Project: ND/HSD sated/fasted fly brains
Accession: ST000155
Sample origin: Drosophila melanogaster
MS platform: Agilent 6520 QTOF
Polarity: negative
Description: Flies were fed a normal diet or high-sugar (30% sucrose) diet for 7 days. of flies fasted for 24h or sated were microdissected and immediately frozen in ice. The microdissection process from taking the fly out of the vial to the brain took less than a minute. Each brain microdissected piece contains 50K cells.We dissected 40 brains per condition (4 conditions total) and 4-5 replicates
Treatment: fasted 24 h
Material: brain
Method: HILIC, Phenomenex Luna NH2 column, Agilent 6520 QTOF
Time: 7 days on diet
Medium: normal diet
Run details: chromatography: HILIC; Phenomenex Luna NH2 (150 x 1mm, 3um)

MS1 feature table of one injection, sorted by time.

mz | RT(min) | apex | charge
251.201 | 5.53 | 2.4e3 | 1
98.953 | 5.53 | 7.9e2 | -
467.144 | 5.55 | 1.6e3 | 1
683.228 | 5.55 | 1.3e3 | -
335.217 | 5.55 | 1.1e3 | -
258.922 | 5.55 | 1.1e3 | -
150.933 | 5.55 | 7.8e2 | -
843.505 | 5.57 | 8.0e2 | -
337.209 | 5.58 | 1.8e3 | -
897.494 | 5.58 | 7.2e2 | -
377.226 | 5.60 | 1.8e3 | -
275.170 | 5.60 | 1.8e3 | -
297.244 | 5.60 | 1.7e3 | -
240.204 | 5.60 | 1.7e3 | -
208.071 | 5.60 | 1.2e3 | -
233.041 | 5.60 | 8.7e2 | -
243.047 | 5.62 | 9.1e2 | -
324.191 | 5.63 | 2.4e3 | -
803.473 | 5.63 | 8.6e2 | -
292.892 | 5.63 | 7.9e2 | -
210.919 | 5.65 | 1.5e3 | -
453.289 | 5.67 | 7.7e2 | -
258.920 | 5.70 | 1.4e3 | -
193.055 | 5.70 | 1.3e3 | -
288.907 | 5.70 | 7.2e2 | -
779.471 | 5.72 | 1.2e3 | -
243.051 | 5.72 | 8.2e2 | -
254.903 | 5.72 | 7.7e2 | -
345.172 | 5.73 | 1.3e3 | -
285.044 | 5.73 | 7.6e2 | -
233.923 | 5.73 | 7.2e2 | -
381.088 | 5.75 | 9.6e2 | -
210.924 | 5.77 | 1.1e3 | -
233.046 | 5.77 | 1.0e3 | -
193.052 | 5.77 | 9.9e2 | -
186.973 | 5.77 | 7.0e2 | -
235.180 | 5.78 | 8.8e2 | -
176.927 | 5.78 | 8.2e2 | -
569.317 | 5.80 | 1.7e3 | -
176.982 | 5.80 | 1.4e3 | -
337.211 | 5.83 | 9.0e2 | -
116.072 | 5.85 | 1.7e3 | -
381.085 | 5.85 | 9.2e2 | -
208.934 | 5.87 | 2.1e3 | -
286.911 | 5.87 | 1.4e3 | -
321.205 | 5.88 | 8.5e2 | -
421.040 | 5.90 | 1.4e3 | -
292.888 | 5.92 | 1.0e3 | -
311.181 | 5.92 | 9.8e2 | -
174.954 | 5.93 | 1.6e3 | -
423.040 | 5.93 | 1.3e3 | -
364.096 | 5.93 | 1.2e3 | -
523.058 | 5.93 | 7.1e2 | -
210.926 | 5.95 | 1.7e3 | -
705.207 | 5.95 | 1.2e3 | -
404.106 | 5.97 | 1.2e3 | -
336.896 | 5.97 | 1.1e3 | -
958.970 | 5.97 | 9.1e2 | -
385.072 | 5.98 | 1.4e3 | -
239.075 | 5.98 | 1.2e3 | -
214.188 | 5.98 | 9.3e2 | -
717.524 | 5.98 | 7.7e2 | -
509.286 | 6.00 | 9.5e2 | -
210.922 | 6.02 | 1.4e3 | -
399.067 | 6.03 | 1.8e3 | -
789.250 | 6.03 | 1.4e3 | 1
261.058 | 6.03 | 8.9e2 | -
192.902 | 6.03 | 8.5e2 | -
288.909 | 6.03 | 7.1e2 | -
176.045 | 6.05 | 2.1e3 | -
1034.991 | 6.05 | 8.6e2 | -
228.342 | 6.05 | 7.5e2 | -
234.920 | 6.05 | 7.2e2 | -
258.923 | 6.07 | 1.3e3 | -
280.254 | 6.07 | 1.2e3 | -
402.132 | 6.08 | 1.8e3 | -
421.040 | 6.08 | 1.1e3 | -
176.985 | 6.08 | 1.1e3 | -
177.038 | 6.08 | 1.0e3 | -
448.137 | 6.10 | 1.1e3 | -
201.036 | 6.10 | 8.4e2 | -
659.512 | 6.10 | 7.3e2 | -
983.996 | 6.13 | 1.4e3 | -
456.170 | 6.15 | 1.0e3 | -
715.512 | 6.15 | 9.4e2 | -
507.272 | 6.20 | 1.5e3 | -
115.073 | 6.23 | 1.7e3 | -
247.045 | 6.25 | 2.2e3 | -
138.939 | 6.25 | 8.7e2 | -
209.067 | 6.25 | 7.0e2 | -
205.159 | 6.25 | 7.0e2 | -
235.178 | 6.27 | 1.0e3 | -
299.257 | 6.27 | 7.5e2 | -
263.043 | 6.27 | 7.1e2 | -
404.104 | 6.28 | 1.7e3 | -
210.919 | 6.28 | 1.6e3 | -
215.033 | 6.30 | 1.6e3 | -
254.957 | 6.32 | 8.2e2 | -
280.259 | 6.33 | 8.9e2 | -
226.191 | 6.33 | 6.9e2 | -
